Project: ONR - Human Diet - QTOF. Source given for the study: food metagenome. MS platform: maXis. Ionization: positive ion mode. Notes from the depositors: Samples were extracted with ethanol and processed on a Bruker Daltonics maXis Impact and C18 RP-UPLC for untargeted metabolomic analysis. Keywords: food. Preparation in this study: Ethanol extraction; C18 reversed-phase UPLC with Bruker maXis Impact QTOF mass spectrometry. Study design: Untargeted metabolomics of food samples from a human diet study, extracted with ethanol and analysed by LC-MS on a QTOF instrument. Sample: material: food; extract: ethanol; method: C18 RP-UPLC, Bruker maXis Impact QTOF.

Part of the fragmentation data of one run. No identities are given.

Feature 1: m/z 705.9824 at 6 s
```
{602.0227, 25}
{603.0207, 5}
{622.0250, 9}
{644.0118, 100}
{645.0091, 19}
{705.9777, 37}
```

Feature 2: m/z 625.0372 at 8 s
```
{477.9897, 4}
{540.0063, 11}
{622.0285, 100}
{623.0316, 18}
```

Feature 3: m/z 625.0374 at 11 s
```
{477.9894, 4}
{540.0066, 12}
{622.0287, 100}
{623.0321, 18}
```

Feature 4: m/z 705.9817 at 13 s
```
{90.9767, 14}
{106.9511, 13}
{112.8969, 24}
{114.8920, 9}
{122.9243, 23}
{158.9648, 37}
{165.9694, 9}
{193.0017, 13}
{207.0149, 10}
{216.9247, 17}
{219.0254, 11}
{226.9518, 100}
{232.8972, 54}
{234.8957, 15}
{242.9265, 50}
{248.8712, 21}
{250.8681, 14}
{258.9000, 23}
{365.1073, 34}
{366.1082, 10}
{368.8695, 12}
{387.0913, 9}
```

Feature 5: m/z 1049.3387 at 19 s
```
{362.0970, 10}
{365.1059, 100}
{366.1090, 14}
```

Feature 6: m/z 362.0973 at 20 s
```
{85.0286, 4}
{97.0282, 4}
{127.0387, 12}
{145.0501, 7}
{158.9968, 7}
{170.9964, 5}
{185.0414, 25}
{189.0067, 4}
{191.0379, 8}
{200.0445, 4}
{201.0079, 6}
{203.0528, 100}
{219.0168, 6}
{261.0293, 10}
```

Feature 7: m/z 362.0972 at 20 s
```
{85.0280, 6}
{127.0385, 10}
{145.0493, 6}
{158.9964, 7}
{170.9966, 6}
{185.0421, 23}
{191.0393, 7}
{201.0070, 4}
{203.0528, 100}
{204.0563, 5}
{219.0162, 5}
{261.0288, 8}
{279.0392, 5}
```

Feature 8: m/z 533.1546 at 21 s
```
{85.0274, 8}
{127.0384, 23}
{145.0488, 16}
{150.0572, 12}
{155.0267, 8}
{182.0343, 22}
{191.0388, 67}
{200.0442, 100}
{209.0506, 18}
{219.0189, 13}
{249.0302, 15}
{261.0288, 21}
{263.0575, 9}
{272.0667, 35}
{277.0018, 21}
{279.0384, 27}
{281.0702, 77}
{321.0493, 8}
{362.1004, 15}
{381.0683, 15}
{399.0834, 9}
{441.0891, 12}
```

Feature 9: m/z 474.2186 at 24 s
```
{86.0967, 50}
{87.0998, 5}
{132.1017, 100}
{133.1045, 7}
{209.0275, 15}
{231.0834, 4}
```

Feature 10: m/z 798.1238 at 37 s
```
{160.0760, 100}
{161.0788, 15}
{177.1022, 24}
{622.0282, 20}
```

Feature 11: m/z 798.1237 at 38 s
```
{160.0755, 100}
{161.0788, 16}
{177.1023, 14}
{622.0306, 17}
```

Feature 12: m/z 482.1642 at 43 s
```
{140.0690, 11}
{189.0108, 9}
{331.1044, 8}
{333.9928, 5}
{336.1048, 6}
{482.1642, 100}
```
